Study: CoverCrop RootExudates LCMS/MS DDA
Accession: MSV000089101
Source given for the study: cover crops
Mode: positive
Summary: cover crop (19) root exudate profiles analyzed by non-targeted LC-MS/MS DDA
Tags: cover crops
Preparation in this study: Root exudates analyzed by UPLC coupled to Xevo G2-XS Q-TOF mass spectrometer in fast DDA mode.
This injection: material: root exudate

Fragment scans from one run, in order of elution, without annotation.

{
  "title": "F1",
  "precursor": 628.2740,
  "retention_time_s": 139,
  "peak_list": [[86.099,23],[163.062,24],[187.143,12],[191.101,28],[191.141,8],[214.141,16],[214.150,15],[215.141,97],[260.160,8],[287.080,8],[304.187,100],[305.192,26],[367.450,9],[412.204,20],[412.223,15],[610.269,14],[610.286,22],[611.282,21]]
}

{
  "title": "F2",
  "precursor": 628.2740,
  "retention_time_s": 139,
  "peak_list": [[86.093,6],[130.050,6],[163.066,8],[187.136,7],[187.144,27],[191.099,13],[191.108,17],[214.149,7],[215.145,87],[216.137,5],[286.180,17],[302.134,11],[304.166,5],[304.192,100],[305.188,16],[364.204,9],[412.203,15],[628.265,19]]
}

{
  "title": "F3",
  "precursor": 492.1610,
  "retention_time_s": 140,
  "peak_list": [[118.086,3],[214.146,6],[244.055,3],[260.104,100],[260.134,3],[261.108,10],[277.078,3],[278.120,6],[286.082,10],[286.093,8],[304.089,4],[304.105,3],[345.142,4],[407.152,21],[407.175,4],[408.161,4],[408.174,3],[434.151,3]]
}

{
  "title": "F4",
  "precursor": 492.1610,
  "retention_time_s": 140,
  "peak_list": [[86.037,4],[115.060,3],[130.043,5],[134.050,5],[204.027,3],[206.072,5],[258.092,5],[260.099,98],[260.111,100],[261.109,29],[286.087,32],[287.088,10],[304.097,9],[363.201,3],[407.158,60],[408.161,4],[433.147,8],[433.175,3]]
}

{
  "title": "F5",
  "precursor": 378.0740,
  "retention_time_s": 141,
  "peak_list": [[133.071,3],[144.091,3],[223.100,9],[228.046,25],[228.057,19],[230.028,3],[233.092,5],[234.011,6],[235.107,3],[239.078,6],[246.029,4],[246.064,100],[259.974,6],[265.127,3],[292.066,3],[307.064,3],[329.095,3],[347.042,3]]
}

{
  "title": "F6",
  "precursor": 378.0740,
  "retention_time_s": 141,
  "peak_list": [[155.036,6],[160.041,6],[162.057,9],[172.134,7],[176.048,7],[176.080,11],[216.959,7],[228.051,11],[246.061,100],[252.126,7],[252.991,11],[256.902,11],[279.089,12],[315.092,15],[323.216,8],[326.803,9],[335.165,7],[343.076,7]]
}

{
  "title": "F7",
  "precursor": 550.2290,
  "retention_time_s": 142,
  "peak_list": [[126.058,13],[127.043,11],[139.078,9],[144.065,10],[162.072,10],[179.110,10],[204.095,13],[244.154,100],[286.160,23],[329.178,10],[361.010,14],[378.116,15],[406.215,58],[431.148,14],[451.067,12],[458.071,13],[510.041,10],[550.236,99]]
}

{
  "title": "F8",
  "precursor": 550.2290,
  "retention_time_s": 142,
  "peak_list": [[180.139,10],[244.155,100],[245.156,17],[335.072,15],[361.120,34],[371.135,15],[406.199,27],[406.215,21],[407.093,14],[407.201,33],[453.026,11],[459.887,11],[489.205,19],[490.213,13],[504.094,14],[511.324,12],[522.306,16],[533.222,14]]
}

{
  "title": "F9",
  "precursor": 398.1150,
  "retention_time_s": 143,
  "peak_list": [[99.047,5],[118.032,11],[131.061,7],[135.044,5],[147.058,100],[149.074,20],[151.984,9],[174.125,9],[177.061,5],[184.098,9],[193.052,6],[205.045,8],[239.049,6],[251.054,6],[268.078,24],[269.084,6],[278.060,5],[380.131,28]]
}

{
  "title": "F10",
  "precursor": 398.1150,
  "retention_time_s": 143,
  "peak_list": [[131.063,8],[147.058,76],[147.067,100],[149.069,8],[149.082,7],[151.983,12],[176.024,11],[193.047,11],[209.059,9],[259.115,12],[268.073,16],[268.084,29],[277.023,10],[302.061,6],[340.058,7],[353.074,11],[380.136,17],[380.173,7]]
}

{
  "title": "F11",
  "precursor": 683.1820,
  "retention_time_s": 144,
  "peak_list": [[144.062,47],[180.091,100],[248.048,64],[260.093,53],[285.150,87],[351.235,56],[355.073,44],[365.149,44],[410.099,47],[461.126,80],[518.594,49],[542.920,53],[552.495,96],[604.083,56],[625.107,58],[639.081,56],[645.153,58],[673.753,98]]
}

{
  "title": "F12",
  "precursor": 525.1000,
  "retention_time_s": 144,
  "peak_list": [[156.089,7],[166.051,11],[185.046,28],[202.094,8],[211.085,7],[283.114,12],[292.056,7],[331.102,7],[363.067,100],[363.084,30],[364.070,11],[364.085,8],[398.174,7],[450.165,8],[461.084,7],[463.208,7],[466.249,14],[490.163,16]]
}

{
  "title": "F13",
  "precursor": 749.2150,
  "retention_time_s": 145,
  "peak_list": [[97.030,4],[115.046,4],[229.080,4],[265.103,5],[407.095,6],[593.170,12],[596.207,10],[605.048,10],[653.191,5],[659.179,7],[659.687,7],[674.682,4],[679.099,5],[683.182,5],[683.202,5],[683.703,4],[683.722,4],[749.218,100]]
}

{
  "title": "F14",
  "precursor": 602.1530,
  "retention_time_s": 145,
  "peak_list": [[154.083,21],[228.131,36],[246.084,30],[250.161,28],[268.171,27],[380.109,100],[446.117,28],[457.278,35],[470.138,45],[479.156,33],[517.169,47],[518.158,46],[527.132,39],[536.144,92],[536.661,45],[537.155,57],[583.698,26],[593.183,31]]
}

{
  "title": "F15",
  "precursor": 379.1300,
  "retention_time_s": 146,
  "peak_list": [[109.028,37],[111.049,23],[134.043,31],[138.060,35],[171.065,36],[173.981,38],[179.960,24],[186.044,28],[198.964,29],[213.963,25],[217.109,100],[246.096,35],[246.164,24],[251.138,26],[253.014,32],[261.926,26],[276.095,25],[281.060,34]]
}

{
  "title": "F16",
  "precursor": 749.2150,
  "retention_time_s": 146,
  "peak_list": [[115.038,18],[127.041,12],[312.140,11],[446.117,14],[449.119,14],[456.059,13],[499.838,11],[551.159,26],[567.706,10],[570.076,12],[572.668,12],[593.171,12],[610.611,13],[617.169,30],[617.684,11],[668.128,10],[683.199,100],[683.701,29]]
}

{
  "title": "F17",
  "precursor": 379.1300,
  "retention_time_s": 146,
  "peak_list": [[69.046,14],[87.066,12],[95.060,21],[140.052,24],[154.137,15],[175.159,49],[188.070,19],[195.109,18],[217.101,100],[230.143,17],[231.991,14],[258.042,15],[262.023,28],[262.093,16],[311.150,13],[315.099,15],[322.207,22],[361.106,15]]
}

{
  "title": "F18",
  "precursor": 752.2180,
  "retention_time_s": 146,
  "peak_list": [[241.073,2],[279.159,3],[281.079,2],[295.100,4],[328.102,2],[400.105,3],[433.144,3],[479.030,2],[522.088,2],[549.020,4],[564.040,2],[570.523,3],[571.209,2],[623.190,2],[657.661,2],[701.994,2],[714.623,2],[752.226,100]]
}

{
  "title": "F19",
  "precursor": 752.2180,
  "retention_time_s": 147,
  "peak_list": [[226.082,39],[272.192,60],[273.137,53],[309.190,47],[355.109,40],[368.095,42],[370.173,53],[387.668,100],[395.108,68],[427.121,44],[427.960,51],[594.988,44],[607.178,72],[640.153,42],[651.289,49],[722.809,39],[734.384,42],[742.734,40]]
}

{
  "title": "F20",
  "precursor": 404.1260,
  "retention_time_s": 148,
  "peak_list": [[119.089,19],[123.047,15],[127.123,24],[135.043,13],[149.023,14],[166.052,19],[182.049,16],[224.094,16],[242.098,77],[242.110,19],[287.116,100],[288.114,15],[311.121,28],[318.019,15],[320.109,28],[327.980,30],[374.377,19],[404.122,21]]
}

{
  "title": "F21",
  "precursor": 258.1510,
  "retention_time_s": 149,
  "peak_list": [[80.054,7],[82.073,15],[96.078,11],[96.088,7],[100.077,23],[109.073,8],[112.045,8],[114.092,100],[115.095,18],[131.062,9],[138.093,9],[143.089,13],[157.096,10],[162.064,11],[178.119,9],[186.152,12],[213.168,9],[223.023,18]]
}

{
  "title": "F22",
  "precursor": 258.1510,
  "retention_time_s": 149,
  "peak_list": [[96.053,5],[110.061,13],[111.042,16],[114.092,100],[114.102,13],[115.105,6],[117.941,17],[131.116,7],[141.076,6],[144.089,7],[160.117,7],[178.125,7],[189.171,11],[200.133,6],[202.086,6],[213.170,10],[216.117,7],[223.024,6]]
}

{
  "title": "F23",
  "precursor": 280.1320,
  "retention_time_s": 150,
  "peak_list": [[69.072,9],[119.033,13],[119.043,6],[136.062,100],[146.026,6],[147.102,16],[149.070,7],[162.040,37],[162.051,17],[192.140,8],[201.039,6],[201.051,34],[201.074,7],[202.049,90],[202.057,47],[203.049,8],[236.106,7],[275.828,6]]
}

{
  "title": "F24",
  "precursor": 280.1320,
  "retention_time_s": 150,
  "peak_list": [[97.034,7],[111.050,9],[113.046,13],[119.035,17],[128.063,4],[131.055,6],[135.085,5],[136.063,55],[138.053,3],[162.039,30],[162.050,5],[184.038,3],[188.079,3],[188.112,3],[201.047,33],[202.050,100],[221.132,5],[249.963,5]]
}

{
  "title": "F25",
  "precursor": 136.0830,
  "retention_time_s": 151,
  "peak_list": [[79.060,3],[91.055,3],[105.070,2],[106.068,5],[119.042,5],[120.083,15],[121.090,100],[122.094,6]]
}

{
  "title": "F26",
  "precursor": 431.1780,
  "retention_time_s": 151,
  "peak_list": [[144.980,7],[213.059,5],[238.983,4],[243.107,5],[249.145,4],[269.124,5],[301.131,5],[323.161,100],[324.166,16],[353.155,4],[353.173,20],[354.174,4],[354.195,7],[395.193,12],[413.190,23],[413.210,5],[414.204,7],[431.177,7]]
}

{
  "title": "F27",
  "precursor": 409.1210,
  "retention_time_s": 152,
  "peak_list": [[70.065,11],[81.033,9],[114.055,16],[138.061,9],[142.048,9],[147.044,12],[149.045,12],[166.073,100],[169.047,28],[184.068,9],[195.115,8],[199.013,8],[221.169,9],[237.122,12],[244.090,12],[280.169,12],[332.147,12],[365.230,8]]
}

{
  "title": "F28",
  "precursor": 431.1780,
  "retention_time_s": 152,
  "peak_list": [[189.102,10],[219.118,3],[233.006,4],[240.034,3],[255.089,3],[259.101,3],[302.986,3],[305.157,7],[315.100,3],[323.137,3],[323.160,100],[323.180,14],[324.166,11],[353.171,16],[413.190,33],[413.207,11],[413.234,6],[414.197,7]]
}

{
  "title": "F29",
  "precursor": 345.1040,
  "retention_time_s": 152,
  "peak_list": [[120.043,5],[132.042,7],[132.049,7],[134.062,6],[147.072,6],[177.064,5],[187.085,6],[210.117,7],[226.124,6],[230.093,10],[242.096,18],[259.120,36],[284.115,67],[285.110,12],[285.122,12],[327.120,100],[328.128,20],[328.178,9]]
}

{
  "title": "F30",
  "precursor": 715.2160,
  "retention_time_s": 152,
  "peak_list": [[301.948,29],[368.087,28],[371.005,59],[383.119,27],[412.886,27],[427.374,56],[465.845,31],[519.164,100],[541.663,35],[557.128,31],[559.929,64],[619.264,27],[654.729,31],[659.555,46],[679.289,29],[698.180,42],[699.229,33],[706.281,64]]
}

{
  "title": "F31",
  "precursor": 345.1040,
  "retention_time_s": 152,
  "peak_list": [[120.046,5],[126.065,5],[132.047,18],[135.080,4],[164.036,9],[194.072,8],[230.095,7],[242.095,6],[253.099,5],[257.102,6],[259.119,19],[259.136,6],[284.118,69],[285.099,6],[285.112,13],[285.119,5],[295.004,11],[327.122,100]]
}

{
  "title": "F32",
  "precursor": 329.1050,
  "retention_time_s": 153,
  "peak_list": [[85.036,17],[98.095,11],[100.111,13],[123.045,35],[132.045,100],[132.056,20],[132.902,13],[153.058,10],[154.079,9],[170.011,18],[187.104,11],[194.082,15],[209.172,11],[213.196,12],[226.144,11],[234.097,8],[268.103,12],[308.087,8]]
}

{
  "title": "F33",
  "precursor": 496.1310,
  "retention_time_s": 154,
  "peak_list": [[205.081,14],[222.001,20],[246.129,15],[272.097,9],[283.108,17],[301.014,14],[306.087,14],[333.069,13],[344.199,15],[349.105,26],[367.108,100],[367.121,73],[368.115,52],[408.189,10],[428.160,13],[451.128,10],[479.255,12],[488.116,9]]
}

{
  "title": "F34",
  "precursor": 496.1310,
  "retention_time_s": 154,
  "peak_list": [[138.070,8],[184.118,12],[189.091,10],[213.127,9],[214.143,48],[249.084,11],[250.151,16],[305.072,9],[310.169,10],[367.096,25],[367.115,100],[368.114,31],[371.703,19],[401.032,9],[407.147,11],[428.172,15],[440.326,21],[451.158,12]]
}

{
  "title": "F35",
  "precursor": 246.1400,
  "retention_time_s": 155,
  "peak_list": [[83.091,24],[99.047,46],[99.051,12],[110.066,10],[118.061,13],[120.044,8],[126.114,8],[143.027,8],[146.080,23],[149.070,11],[157.088,9],[163.038,13],[164.096,8],[174.056,9],[228.160,100],[228.173,25],[229.168,8],[229.177,9]]
}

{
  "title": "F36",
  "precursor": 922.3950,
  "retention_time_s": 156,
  "peak_list": [[155.037,2],[173.092,3],[174.075,2],[204.092,2],[251.061,1],[262.132,1],[302.138,4],[329.151,1],[391.185,7],[719.276,2],[719.306,13],[719.344,4],[720.314,5],[720.333,3],[721.320,2],[723.137,2],[875.723,5],[922.392,100]]
}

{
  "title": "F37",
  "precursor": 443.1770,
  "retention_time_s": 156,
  "peak_list": [[57.072,4],[110.073,3],[116.078,3],[129.070,5],[130.040,4],[158.132,3],[177.055,3],[180.088,3],[239.167,3],[276.137,3],[281.149,100],[281.159,42],[282.155,13],[306.972,4],[313.069,3],[323.107,3],[360.936,3],[382.209,4]]
}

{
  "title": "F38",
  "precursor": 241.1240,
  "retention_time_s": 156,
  "peak_list": [[81.071,9],[83.005,9],[95.060,100],[95.081,15],[113.075,11],[122.060,10],[123.054,30],[123.062,15],[124.041,12],[138.045,12],[138.129,10],[141.066,83],[141.074,23],[151.092,8],[159.022,14],[159.077,58],[184.047,9],[205.115,16]]
}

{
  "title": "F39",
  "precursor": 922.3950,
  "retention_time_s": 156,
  "peak_list": [[302.136,2],[553.118,2],[592.769,6],[630.277,2],[719.305,15],[719.340,10],[720.281,3],[720.328,4],[721.564,5],[731.179,2],[737.042,2],[807.116,5],[864.132,4],[887.568,3],[891.262,2],[904.346,2],[918.518,3],[922.393,100]]
}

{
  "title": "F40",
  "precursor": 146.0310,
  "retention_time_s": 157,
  "peak_list": [[69.067,5],[77.037,23],[77.042,13],[77.052,5],[91.055,100],[94.063,6],[101.034,5],[101.044,13],[102.033,5],[104.047,6],[104.052,6],[117.051,5],[117.060,35],[117.067,13],[118.063,32],[119.067,10],[128.050,13],[128.062,5]]
}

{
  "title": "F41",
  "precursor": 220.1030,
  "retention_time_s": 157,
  "peak_list": [[83.086,15],[91.054,7],[120.041,14],[120.048,20],[132.090,7],[134.102,6],[136.064,14],[138.058,100],[138.068,17],[139.057,5],[141.010,5],[143.080,5],[147.057,5],[159.109,6],[172.082,6],[174.135,5],[175.098,7],[202.128,9]]
}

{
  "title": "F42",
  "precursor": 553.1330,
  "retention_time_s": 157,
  "peak_list": [[145.109,65],[199.077,38],[219.061,40],[229.070,42],[278.085,44],[287.044,36],[313.055,49],[318.982,36],[355.170,51],[392.211,49],[400.127,100],[429.084,44],[469.041,67],[469.137,36],[473.491,36],[495.040,40],[502.074,36],[510.242,55]]
}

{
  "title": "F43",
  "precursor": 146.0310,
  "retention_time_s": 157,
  "peak_list": [[77.037,51],[77.044,35],[91.048,15],[91.056,100],[101.043,16],[103.056,8],[104.050,37],[117.043,10],[117.060,58],[118.063,34],[118.071,50],[119.066,8],[128.048,83],[131.079,26]]
}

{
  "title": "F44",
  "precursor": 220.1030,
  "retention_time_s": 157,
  "peak_list": [[79.052,8],[93.055,6],[93.065,16],[98.062,10],[108.057,5],[109.057,11],[121.051,15],[121.090,6],[132.082,7],[138.054,100],[138.064,15],[139.055,5],[144.006,7],[148.098,11],[164.076,8],[174.052,6],[174.089,12],[178.080,5]]
}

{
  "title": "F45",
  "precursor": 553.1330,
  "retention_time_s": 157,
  "peak_list": [[70.072,31],[189.129,31],[218.137,39],[241.075,27],[247.029,27],[304.136,27],[319.218,37],[346.134,31],[347.059,38],[351.840,35],[380.048,28],[394.028,33],[415.097,37],[442.033,34],[449.053,37],[465.209,28],[465.969,33],[553.140,100]]
}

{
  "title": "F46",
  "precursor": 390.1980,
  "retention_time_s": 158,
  "peak_list": [[86.098,51],[151.056,51],[155.081,76],[156.884,51],[166.106,51],[172.054,69],[184.113,65],[189.106,75],[206.063,59],[229.157,53],[238.939,51],[289.070,57],[303.040,82],[312.197,59],[321.885,59],[329.976,53],[346.206,92],[390.197,100]]
}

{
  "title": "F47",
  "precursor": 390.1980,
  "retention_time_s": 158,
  "peak_list": [[84.051,37],[124.041,31],[143.083,51],[147.047,27],[149.023,39],[149.030,28],[156.079,35],[165.102,26],[171.016,26],[186.074,48],[205.080,26],[206.086,39],[217.110,40],[219.045,41],[285.105,32],[298.043,28],[372.210,40],[372.231,100]]
}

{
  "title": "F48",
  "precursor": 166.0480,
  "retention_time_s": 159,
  "peak_list": [[79.061,14],[84.952,14],[84.959,100],[84.966,68],[91.058,13],[95.080,5],[121.068,5],[121.075,6],[130.071,7],[133.012,5],[133.049,8],[137.054,5],[138.042,5],[152.071,8]]
}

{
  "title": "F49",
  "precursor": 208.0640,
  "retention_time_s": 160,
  "peak_list": [[84.961,100],[85.077,4],[107.048,9],[108.076,7],[109.047,4],[117.063,5],[120.079,5],[120.950,4],[120.960,14],[121.105,3],[127.047,6],[134.092,5],[135.968,3],[136.080,4],[138.962,4],[161.123,5],[162.017,8],[162.134,11]]
}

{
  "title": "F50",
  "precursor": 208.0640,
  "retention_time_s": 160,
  "peak_list": [[83.091,6],[84.958,100],[84.965,71],[91.054,7],[96.083,12],[106.032,13],[108.080,10],[120.083,20],[121.073,11],[126.010,22],[127.042,9],[134.098,13],[147.101,9],[160.117,6],[162.018,15],[162.128,11],[163.047,9],[190.128,6]]
}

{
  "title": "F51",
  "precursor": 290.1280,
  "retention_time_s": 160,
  "peak_list": [[83.091,5],[96.047,16],[111.043,56],[111.052,38],[126.063,6],[128.073,81],[133.060,11],[153.114,5],[172.060,100],[172.069,45],[173.066,7],[176.110,7],[190.073,12],[254.138,36],[255.156,5],[272.149,67],[272.162,13],[273.159,13]]
}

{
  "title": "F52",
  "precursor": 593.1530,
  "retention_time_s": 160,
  "peak_list": [[141.062,5],[147.037,4],[190.107,5],[205.080,4],[263.054,5],[270.086,12],[281.152,6],[289.083,12],[301.081,6],[366.118,5],[411.098,7],[429.113,7],[430.108,7],[446.150,4],[447.114,100],[448.112,20],[465.701,4],[593.154,5]]
}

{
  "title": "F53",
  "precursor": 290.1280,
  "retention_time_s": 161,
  "peak_list": [[66.989,4],[96.046,37],[111.045,64],[112.044,6],[128.071,62],[128.081,11],[172.060,100],[173.064,10],[184.110,5],[188.066,4],[190.072,16],[231.078,5],[232.084,5],[254.139,30],[254.151,14],[272.148,61],[272.170,7],[273.152,8]]
}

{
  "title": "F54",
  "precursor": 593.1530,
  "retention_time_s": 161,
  "peak_list": [[132.069,8],[148.056,8],[225.029,6],[279.167,6],[283.037,11],[283.050,9],[292.124,9],[323.111,8],[429.107,36],[430.109,8],[447.116,100],[448.113,10],[488.748,19],[503.131,8],[522.060,9],[529.084,10],[533.174,7],[557.188,8]]
}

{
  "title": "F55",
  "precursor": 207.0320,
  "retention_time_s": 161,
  "peak_list": [[84.960,100],[104.021,12],[106.029,21],[108.045,6],[118.064,12],[120.951,5],[121.090,6],[145.085,5],[146.056,11],[147.072,5],[148.017,6],[148.954,6],[162.018,10],[162.028,13],[163.060,8],[170.056,5],[174.052,8],[189.110,6]]
}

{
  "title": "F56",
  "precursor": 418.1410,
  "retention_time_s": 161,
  "peak_list": [[84.082,25],[122.065,30],[147.048,32],[165.124,47],[184.058,32],[257.094,77],[257.103,30],[285.101,32],[286.122,26],[288.056,26],[305.049,36],[336.066,25],[342.132,29],[356.201,41],[360.106,100],[360.120,54],[377.138,24],[400.173,41]]
}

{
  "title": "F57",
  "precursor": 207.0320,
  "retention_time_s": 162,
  "peak_list": [[80.054,7],[84.959,100],[84.967,22],[90.052,6],[93.038,10],[93.068,7],[106.031,22],[106.040,7],[108.080,6],[120.956,4],[121.044,4],[136.040,8],[146.029,6],[149.018,5],[149.027,8],[162.012,9],[162.021,18],[189.122,6]]
}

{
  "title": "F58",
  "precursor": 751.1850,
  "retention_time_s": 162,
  "peak_list": [[213.140,28],[327.070,24],[347.142,20],[361.094,22],[447.108,100],[448.126,22],[468.176,17],[560.985,39],[562.900,21],[567.700,39],[582.213,28],[582.496,20],[613.538,36],[637.194,17],[647.962,20],[669.852,19],[715.151,23],[733.204,16]]
}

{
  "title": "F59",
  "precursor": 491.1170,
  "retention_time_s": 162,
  "peak_list": [[84.048,6],[98.067,6],[113.071,5],[141.063,6],[163.055,6],[259.100,5],[259.967,6],[281.999,5],[287.074,14],[329.085,100],[330.095,21],[330.104,7],[345.154,6],[355.077,5],[360.058,7],[433.126,5],[437.236,7],[453.145,6]]
}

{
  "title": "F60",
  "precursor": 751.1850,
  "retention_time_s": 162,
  "peak_list": [[130.060,31],[371.050,44],[421.812,38],[427.165,35],[429.098,54],[444.084,31],[447.102,100],[447.119,86],[448.122,61],[469.179,35],[493.119,39],[520.894,38],[530.170,33],[635.112,38],[652.274,33],[680.107,35],[689.181,57],[693.765,52]]
}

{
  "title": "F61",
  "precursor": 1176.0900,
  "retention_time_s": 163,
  "peak_list": [[203.794,20],[589.179,18],[741.542,18],[750.164,64],[905.162,14],[921.199,14],[1050.363,22],[1110.016,14],[1115.392,14],[1116.061,19],[1116.388,28],[1122.396,20],[1168.072,19],[1170.060,29],[1170.403,24],[1170.745,15],[1171.061,70],[1176.101,100]]
}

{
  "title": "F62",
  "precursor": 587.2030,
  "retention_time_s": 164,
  "peak_list": [[98.057,12],[126.058,49],[128.071,17],[144.069,36],[146.077,16],[170.085,100],[182.054,17],[188.086,10],[188.095,50],[188.107,12],[307.047,9],[317.105,17],[361.115,11],[407.164,9],[421.146,19],[456.746,16],[521.109,9],[561.684,10]]
}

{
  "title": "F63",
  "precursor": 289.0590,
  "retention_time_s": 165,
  "peak_list": [[96.045,5],[111.043,27],[111.050,9],[112.039,5],[128.071,7],[162.086,4],[162.106,5],[172.059,30],[190.071,17],[200.010,6],[227.079,7],[230.106,7],[231.085,100],[232.090,5],[254.139,23],[272.135,15],[272.150,15],[272.161,16]]
}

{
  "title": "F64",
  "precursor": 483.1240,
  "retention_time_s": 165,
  "peak_list": [[69.030,38],[95.056,34],[132.038,33],[209.085,36],[212.099,33],[213.121,28],[227.978,40],[282.186,29],[295.136,28],[335.138,29],[391.134,61],[395.148,34],[406.126,100],[407.167,29],[408.251,60],[438.217,40],[462.253,42],[465.248,34]]
}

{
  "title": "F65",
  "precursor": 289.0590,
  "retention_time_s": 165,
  "peak_list": [[111.040,7],[111.052,8],[127.062,4],[128.072,7],[128.082,7],[151.042,5],[172.055,4],[172.101,4],[181.048,5],[190.071,5],[219.076,4],[229.139,8],[231.088,100],[232.079,5],[263.046,4],[265.070,4],[272.151,8],[285.026,6]]
}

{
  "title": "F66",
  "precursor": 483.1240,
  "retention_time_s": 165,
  "peak_list": [[130.036,36],[130.051,100],[181.068,33],[212.105,50],[213.115,43],[217.052,26],[247.096,34],[254.157,31],[254.176,29],[259.116,26],[284.161,32],[303.103,54],[331.107,64],[412.137,64],[445.153,54],[454.102,29],[467.177,39],[474.681,29]]
}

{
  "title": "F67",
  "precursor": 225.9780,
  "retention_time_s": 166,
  "peak_list": [[79.052,45],[79.060,20],[81.068,100],[81.080,25],[82.072,14],[82.079,8],[91.056,13],[96.083,60],[109.087,12],[114.093,16],[114.099,10],[121.081,10],[138.966,18],[148.057,18],[154.937,11],[166.028,9],[201.041,8],[208.987,29]]
}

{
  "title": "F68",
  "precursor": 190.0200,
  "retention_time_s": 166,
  "peak_list": [[79.020,6],[80.952,4],[89.036,3],[89.044,8],[97.041,3],[106.069,5],[116.048,26],[117.050,4],[144.046,100],[145.049,14],[146.081,2],[162.039,3],[162.059,4]]
}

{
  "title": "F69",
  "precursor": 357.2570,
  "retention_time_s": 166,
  "peak_list": [[100.112,98],[113.077,16],[114.092,100],[131.122,54],[138.058,12],[149.078,15],[196.169,24],[209.167,66],[213.203,34],[226.190,17],[227.183,53],[244.203,16],[244.211,47],[260.002,14],[322.242,12],[339.278,24],[340.250,16],[340.282,16]]
}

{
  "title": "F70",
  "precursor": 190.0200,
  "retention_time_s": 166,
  "peak_list": [[83.094,5],[89.044,3],[109.074,4],[116.045,29],[116.054,17],[120.088,4],[130.057,4],[131.029,4],[132.088,5],[144.046,100],[144.079,3],[145.048,21],[146.094,7],[147.045,7],[161.107,6],[162.092,3],[170.017,5],[175.064,3]]
}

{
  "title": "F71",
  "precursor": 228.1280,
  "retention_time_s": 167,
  "peak_list": [[83.086,11],[83.090,22],[95.025,8],[97.082,10],[100.075,12],[100.936,9],[109.035,7],[112.112,100],[112.120,46],[113.120,21],[115.085,10],[117.949,7],[119.096,7],[131.080,7],[140.958,6],[150.089,6],[156.084,6],[157.111,8]]
}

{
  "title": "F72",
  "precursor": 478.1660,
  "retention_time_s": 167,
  "peak_list": [[71.048,10],[85.029,46],[85.033,19],[111.050,17],[129.053,100],[129.061,36],[145.052,11],[147.062,19],[164.098,12],[177.052,10],[199.065,12],[220.108,12],[255.088,10],[276.094,9],[310.144,15],[373.124,9],[412.160,9],[461.310,10]]
}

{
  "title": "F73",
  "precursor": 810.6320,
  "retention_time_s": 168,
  "peak_list": [[128.072,14],[138.061,15],[168.067,20],[170.080,59],[170.086,20],[188.092,100],[189.100,13],[204.088,23],[290.353,11],[387.153,12],[403.153,20],[405.157,22],[421.141,16],[423.162,13],[521.052,10],[608.225,32],[608.249,41],[609.237,30]]
}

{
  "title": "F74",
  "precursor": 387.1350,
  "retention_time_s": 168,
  "peak_list": [[104.047,56],[110.071,30],[129.104,73],[130.093,34],[141.104,100],[150.059,33],[160.058,34],[171.088,58],[189.105,34],[199.100,56],[225.124,58],[225.157,31],[227.077,58],[239.090,41],[266.096,38],[266.188,34],[280.166,36],[284.034,79]]
}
